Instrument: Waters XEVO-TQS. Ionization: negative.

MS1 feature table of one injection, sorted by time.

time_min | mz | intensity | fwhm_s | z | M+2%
3.40 | 172.745 | 1.1e6 | 18 | - | -
3.40 | 148.218 | 9.1e5 | 20 | - | -
3.43 | 339.229 | 9.7e5 | 27 | - | -
3.43 | 338.909 | 9.7e5 | 12 | - | -
3.43 | 194.901 | 8.7e5 | 16 | - | -
3.43 | 219.106 | 8.7e5 | 18 | - | -
3.47 | 168.518 | 2.2e6 | 24 | - | -
3.47 | 61.186 | 1.2e6 | 43 | - | -
3.47 | 254.901 | 1.1e6 | 33 | - | -
3.47 | 62.339 | 1.1e6 | 10 | - | -
3.47 | 194.837 | 1.0e6 | 18 | - | -
3.47 | 60.674 | 9.1e5 | 18 | - | -
3.50 | 148.090 | 8.1e5 | 22 | - | -
3.50 | 136.179 | 6.6e5 | 16 | - | -
3.57 | 325.463 | 2.3e6 | 20 | - | -
3.57 | 173.001 | 1.2e6 | 20 | - | -
3.57 | 233.130 | 1.1e6 | 47 | - | -
3.57 | 339.165 | 9.4e5 | 24 | - | -
3.64 | 224.805 | 1.3e6 | 29 | - | -
3.64 | 168.454 | 1.3e6 | 61 | - | -
3.64 | 178.572 | 6.2e5 | 20 | - | -
3.67 | 60.866 | 2.3e6 | 14 | - | -
3.67 | 310.928 | 1.5e6 | 57 | - | -
3.67 | 147.834 | 1.3e6 | 33 | - | -
3.67 | 126.829 | 1.1e6 | 20 | - | -
3.67 | 228.391 | 9.0e5 | 41 | - | -
3.70 | 60.738 | 2.1e6 | 18 | - | -
3.70 | 61.251 | 9.3e5 | 37 | - | -
3.74 | 297.162 | 1.0e6 | 16 | - | -
3.77 | 339.549 | 1.5e6 | 22 | - | -
3.77 | 97.114 | 9.6e5 | 18 | - | -
3.77 | 169.351 | 8.8e5 | 37 | - | -
3.77 | 801.341 | 8.6e5 | 14 | - | -
3.81 | 324.759 | 2.0e6 | 14 | - | -
3.81 | 296.970 | 1.1e6 | 41 | - | -
3.81 | 126.893 | 9.7e5 | 18 | - | -
3.81 | 172.937 | 9.1e5 | 27 | - | -
3.84 | 96.922 | 1.0e6 | 24 | - | -
3.84 | 339.421 | 1.0e6 | 12 | - | -
3.84 | 773.365 | 8.8e5 | 22 | - | -
3.84 | 123.691 | 8.0e5 | 8 | - | -
3.87 | 311.248 | 1.8e6 | 35 | - | -
3.87 | 311.376 | 1.7e6 | 37 | - | -
3.91 | 136.179 | 9.7e5 | 16 | - | -
3.91 | 254.965 | 8.4e5 | 37 | - | -
3.94 | 227.943 | 2.4e6 | 14 | - | -
3.94 | 136.051 | 1.4e6 | 16 | - | -
3.98 | 95.001 | 1.9e6 | 31 | - | -
3.98 | 310.736 | 1.8e6 | 29 | - | -
3.98 | 283.267 | 1.0e6 | 16 | - | -
3.98 | 744.749 | 9.7e5 | 12 | - | -
4.01 | 147.962 | 1.1e6 | 18 | - | -
4.01 | 207.004 | 9.5e5 | 20 | - | -
4.04 | 94.681 | 2.3e6 | 8 | - | -
4.04 | 224.869 | 9.9e5 | 27 | - | -
4.08 | 61.058 | 2.2e6 | 8 | - | -
4.08 | 310.864 | 2.2e6 | 20 | - | -
4.08 | 233.194 | 1.1e6 | 16 | - | -
4.08 | 125.805 | 6.2e5 | 29 | - | -
4.11 | 311.120 | 2.2e6 | 20 | - | -
4.11 | 310.672 | 1.6e6 | 16 | - | -
4.11 | 61.122 | 1.3e6 | 43 | - | -
4.11 | 296.841 | 1.0e6 | 22 | - | -
4.11 | 227.431 | 9.3e5 | 14 | - | -
4.15 | 94.489 | 1.7e6 | 41 | - | -
4.15 | 61.379 | 1.5e6 | 39 | - | -
4.15 | 296.777 | 1.3e6 | 27 | - | -
4.15 | 172.745 | 1.2e6 | 41 | - | -
4.15 | 255.221 | 8.3e5 | 20 | - | -
4.15 | 254.901 | 6.7e5 | 14 | - | -
4.18 | 94.617 | 2.1e6 | 27 | - | -
4.18 | 147.834 | 1.3e6 | 14 | - | -
4.21 | 324.823 | 2.2e6 | 71 | - | -
4.21 | 60.994 | 1.8e6 | 65 | - | -
4.21 | 232.874 | 1.5e6 | 31 | - | -
4.21 | 172.680 | 1.3e6 | 10 | - | -
4.21 | 61.186 | 1.1e6 | 16 | - | -
4.21 | 96.602 | 8.5e5 | 12 | - | -
4.25 | 310.800 | 1.4e6 | 33 | - | -
4.25 | 296.970 | 7.0e5 | 20 | - | -
4.28 | 228.775 | 9.1e5 | 12 | - | -
4.32 | 339.101 | 1.2e6 | 37 | - | -
4.32 | 60.802 | 1.2e6 | 43 | - | -
4.32 | 60.546 | 9.7e5 | 65 | - | -
4.32 | 229.160 | 7.8e5 | 16 | - | -
4.35 | 173.065 | 1.1e6 | 18 | - | -
4.35 | 135.603 | 8.4e5 | 31 | - | -
4.38 | 339.037 | 1.6e6 | 22 | - | -
4.38 | 232.938 | 1.1e6 | 39 | - | -
4.38 | 96.858 | 1.1e6 | 27 | - | -
4.38 | 228.455 | 9.2e5 | 22 | - | -
4.38 | 400.695 | 8.4e5 | 14 | - | -
4.42 | 228.007 | 3.0e6 | 29 | - | -
4.42 | 212.767 | 1.2e6 | 20 | - | -
4.42 | 126.701 | 9.3e5 | 37 | - | -
4.42 | 233.002 | 9.2e5 | 12 | - | -
4.42 | 212.895 | 9.1e5 | 20 | - | -
4.45 | 146.361 | 1.7e6 | 18 | - | -
4.45 | 207.132 | 1.1e6 | 24 | - | -
4.45 | 339.357 | 8.3e5 | 14 | - | -
